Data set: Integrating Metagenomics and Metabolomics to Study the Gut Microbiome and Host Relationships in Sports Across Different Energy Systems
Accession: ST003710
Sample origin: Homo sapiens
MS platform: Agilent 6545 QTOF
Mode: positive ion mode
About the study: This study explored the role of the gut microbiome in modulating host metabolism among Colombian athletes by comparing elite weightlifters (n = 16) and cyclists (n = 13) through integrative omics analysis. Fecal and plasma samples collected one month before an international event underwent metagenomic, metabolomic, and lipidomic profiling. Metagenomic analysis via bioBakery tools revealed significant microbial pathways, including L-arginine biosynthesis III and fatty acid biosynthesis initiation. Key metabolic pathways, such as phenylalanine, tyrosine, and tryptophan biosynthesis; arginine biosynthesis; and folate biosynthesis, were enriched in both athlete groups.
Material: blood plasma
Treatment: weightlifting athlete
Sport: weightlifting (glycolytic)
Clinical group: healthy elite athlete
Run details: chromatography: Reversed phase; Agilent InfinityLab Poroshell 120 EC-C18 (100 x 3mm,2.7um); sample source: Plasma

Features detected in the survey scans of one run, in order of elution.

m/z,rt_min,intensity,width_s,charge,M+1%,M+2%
979.277,8.64,3.4e3,6,-,-,-
1089.564,8.64,3.3e3,9,-,-,-
982.389,8.64,3.1e3,4,1,34,58
881.901,8.64,3.0e3,9,-,-,-
985.494,8.64,2.8e3,7,-,-,-
1080.679,8.64,2.6e3,10,-,-,-
882.556,8.64,2.6e3,7,-,-,-
1050.036,8.64,2.2e3,7,2,100,-
984.261,8.64,2.2e3,9,-,-,-
968.157,8.64,2.2e3,7,3,91,-
963.719,8.64,2.0e3,7,-,-,-
882.204,8.64,1.9e3,10,-,-,-
1096.040,8.64,1.9e3,7,-,-,-
1080.551,8.64,1.9e3,12,-,-,-
471.271,8.64,1.9e3,4,-,-,-
1049.909,8.64,1.9e3,8,2,129,-
985.381,8.64,1.9e3,5,-,-,-
984.506,8.64,1.8e3,11,-,-,-
1083.930,8.64,1.7e3,9,2,75,-
586.275,8.64,1.7e3,4,-,-,-
1083.807,8.64,1.7e3,9,-,-,-
887.949,8.64,1.5e3,8,-,-,-
1088.426,8.64,1.5e3,5,-,-,-
1099.547,8.64,1.5e3,8,-,-,-
802.050,8.64,1.5e3,5,-,-,-
1083.678,8.64,1.4e3,8,2,107,-
982.831,8.64,1.4e3,9,-,-,-
801.865,8.64,1.4e3,7,-,-,-
983.884,8.64,1.3e3,8,2,138,-
882.407,8.64,1.2e3,5,-,-,-
887.245,8.64,1.2e3,8,-,-,-
881.654,8.66,8.5e3,7,2,133,-
980.222,8.66,6.6e3,9,-,-,-
965.163,8.66,5.8e3,7,2,64,-
869.044,8.66,5.0e3,6,-,-,-
882.354,8.66,5.0e3,8,-,-,-
869.147,8.66,4.7e3,5,-,-,-
869.347,8.66,4.6e3,5,-,-,-
985.604,8.66,3.5e3,7,-,-,-
1092.671,8.66,3.4e3,11,-,-,-
1089.181,8.66,3.1e3,6,2,113,-
965.440,8.66,3.1e3,8,3,121,-
965.993,8.66,3.1e3,8,-,-,-
1085.553,8.66,3.1e3,10,-,-,-
1092.546,8.66,3.1e3,5,-,-,-
971.610,8.66,3.1e3,10,-,-,-
1088.803,8.66,2.8e3,5,2,121,-
1000.734,8.66,2.7e3,8,-,-,-
881.553,8.66,2.7e3,8,-,-,-
984.148,8.66,2.6e3,8,-,-,-
702.342,8.66,2.6e3,10,1,41,-
1050.162,8.66,2.6e3,10,-,-,-
1050.288,8.66,2.4e3,5,-,-,-
971.492,8.66,2.3e3,8,-,-,-
1014.393,8.66,2.2e3,8,-,-,-
980.666,8.66,2.1e3,8,2,71,-
1014.143,8.66,1.9e3,7,2,85,-
983.828,8.66,1.7e3,10,-,-,-
882.300,8.66,1.7e3,9,-,-,-
968.052,8.66,1.7e3,11,3,138,-
1089.681,8.66,1.6e3,17,1,63,-
1050.661,8.66,1.6e3,10,-,-,-
1000.164,8.66,1.5e3,7,3,260,-
968.276,8.66,1.5e3,9,3,115,-
1071.044,8.66,1.4e3,5,-,-,-
963.493,8.66,1.4e3,14,-,-,-
966.216,8.66,1.3e3,9,-,-,-
1083.545,8.66,1.3e3,9,-,-,-
1080.417,8.66,1.3e3,6,2,106,-
1014.273,8.66,1.3e3,12,2,105,-
887.140,8.66,1.3e3,7,-,-,-
980.001,8.68,9.6e3,8,2,112,-
1086.235,8.68,9.5e3,11,-,-,-
966.163,8.68,7.1e3,7,-,-,-
869.247,8.68,4.0e3,8,-,-,-
965.885,8.68,3.3e3,4,-,-,-
1088.926,8.68,3.3e3,8,2,100,-
288.156,8.68,2.8e3,7,-,-,-
954.153,8.68,2.3e3,7,3,117,-
1088.553,8.68,2.2e3,8,-,-,-
1092.415,8.68,2.2e3,10,-,-,-
1000.284,8.68,2.0e3,6,3,137,-
1091.052,8.68,1.7e3,10,-,-,-
971.370,8.68,1.7e3,6,-,-,-
87.924,8.68,1.6e3,29,-,-,-
874.748,8.68,1.3e3,14,-,-,-
1073.296,8.69,6.1e3,8,2,74,-
1000.391,8.69,3.4e3,10,-,-,-
984.009,8.69,1.9e3,6,-,-,-
868.847,8.69,1.7e3,8,-,-,-
967.930,8.69,1.6e3,8,-,-,-
868.748,8.69,1.5e3,8,-,-,-
1099.675,8.69,1.5e3,10,-,-,-
988.614,8.69,1.3e3,19,-,-,-
373.274,8.71,5.0e3,5,-,-,-
81.938,8.71,4.6e3,48,-,-,-
1073.923,8.71,3.8e3,10,-,-,-
868.946,8.71,3.5e3,8,2,68,-
106.086,8.71,3.5e3,6,-,-,-
1073.173,8.71,3.2e3,8,1,58,-
538.351,8.71,3.0e3,5,-,-,-
954.266,8.71,2.8e3,5,-,-,-
954.376,8.71,2.8e3,7,-,-,-
1073.046,8.71,2.0e3,6,-,-,-
984.051,8.71,1.8e3,15,-,-,-
1000.843,8.71,1.6e3,11,-,-,-
966.105,8.71,1.5e3,8,-,-,-
1000.174,8.71,1.4e3,4,-,-,-
355.264,8.73,6.7e3,4,-,-,-
1073.425,8.73,6.4e3,8,1,21,-
1089.055,8.73,3.8e3,11,-,-,-
1074.049,8.73,3.0e3,9,-,-,-
431.277,8.73,2.7e3,4,-,-,-
1088.681,8.73,1.9e3,17,-,-,-
954.601,8.73,1.9e3,8,-,-,-
954.710,8.74,1.6e3,5,-,-,-
965.325,8.74,1.5e3,13,-,-,-
1096.427,8.74,1.5e3,13,2,78,-
1073.674,8.76,5.9e3,9,-,-,-
1073.550,8.76,5.6e3,10,-,-,-
236.238,8.76,2.7e3,4,-,-,-
244.265,8.76,1.8e3,6,-,-,-
1089.715,8.76,1.3e3,8,-,-,-
1093.691,8.77,2.0e3,10,-,-,-
520.339,8.77,1.3e3,17,-,-,-
1094.554,8.77,1.2e3,16,-,-,-
1094.177,8.79,2.7e3,7,-,-,-
1089.935,8.79,1.7e3,16,-,-,-
1094.304,8.79,1.5e3,8,-,-,-
966.611,8.81,6.5e3,9,-,-,-
966.501,8.81,5.7e3,9,-,-,-
93.033,8.81,5.2e3,4,-,-,-
1087.116,8.81,4.4e3,7,2,87,-
966.836,8.81,3.9e3,9,-,-,-
121.040,8.81,2.7e3,5,-,-,-
386.290,8.81,2.2e3,4,-,-,-
1090.309,8.81,1.8e3,18,-,-,-
967.171,8.81,1.7e3,14,-,-,-
1090.179,8.81,1.7e3,7,-,-,-
1090.064,8.81,1.4e3,13,2,80,-
952.170,8.81,1.3e3,7,3,195,-
1070.928,8.82,5.9e3,10,2,205,-
1087.247,8.82,4.6e3,8,2,73,-
1071.806,8.82,4.3e3,9,-,-,-
966.946,8.82,3.4e3,11,-,-,-
1070.804,8.82,2.9e3,9,-,-,-
1071.613,8.82,1.8e3,10,-,-,-
1071.055,8.84,8.1e3,11,2,119,-
1071.680,8.84,6.8e3,9,-,-,-
966.390,8.84,4.8e3,7,3,109,-
952.049,8.84,2.1e3,6,3,133,-
1090.050,8.84,1.6e3,8,2,70,-
1080.802,8.84,1.5e3,6,-,-,-
1087.991,8.84,1.5e3,11,-,-,-
971.948,8.84,1.3e3,14,-,-,-
106.942,8.84,1.3e3,13,-,-,-
200.238,8.86,1.8e3,5,-,-,-
149.059,8.86,1.6e3,6,-,-,-
93.984,8.86,1.3e3,24,-,-,-
1089.920,8.86,1.3e3,8,-,-,-
1077.791,8.86,1.3e3,7,2,111,-
414.301,8.87,8.1e3,4,-,-,-
456.332,8.87,7.1e3,4,1,32,-
432.312,8.87,4.0e3,4,-,-,-
207.175,8.87,2.7e3,4,-,-,-
302.215,8.87,2.4e3,5,-,-,-
952.272,8.87,2.4e3,9,3,87,-
1071.360,8.87,2.0e3,10,-,-,-
116.974,8.87,1.7e3,26,-,-,-
109.102,8.89,2.0e3,6,-,-,-
1058.666,8.89,1.9e3,7,-,-,-
235.005,8.92,2.9e3,5,-,-,-
1058.798,8.92,1.5e3,5,-,-,-
1083.440,8.92,1.4e3,8,-,-,-
270.279,8.94,3.3e3,3,-,-,-
209.154,8.94,3.0e3,5,-,-,-
1082.938,8.94,2.4e3,11,-,-,-
250.028,8.94,1.6e3,4,-,-,-
135.081,8.94,1.5e3,4,-,-,-
75.974,8.94,1.3e3,19,-,-,-
1083.063,8.96,2.9e3,9,-,-,-
1082.810,8.96,2.8e3,9,1,28,-
263.082,8.96,1.7e3,10,-,-,-
1082.686,8.96,1.3e3,12,2,208,-
244.264,8.97,8.6e3,5,1,19,-
332.316,8.97,2.5e3,4,-,-,-
1067.069,8.97,1.8e3,9,-,-,-
1066.809,8.97,1.7e3,4,-,-,-
1066.686,8.97,1.3e3,8,-,-,-
122.054,8.97,1.2e3,15,-,-,-
1067.054,8.99,1.3e3,7,-,-,-
222.113,8.99,1.2e3,18,-,-,-
272.259,9.01,3.4e3,5,-,-,-
357.279,9.01,3.2e3,6,-,-,-
107.085,9.01,1.6e3,3,-,-,-
105.034,9.01,1.4e3,6,-,-,-
1066.929,9.02,1.8e3,10,-,-,-
1067.303,9.02,1.4e3,10,-,-,-
596.349,9.02,1.3e3,9,-,-,-
595.349,9.04,3.1e3,5,1,27,-
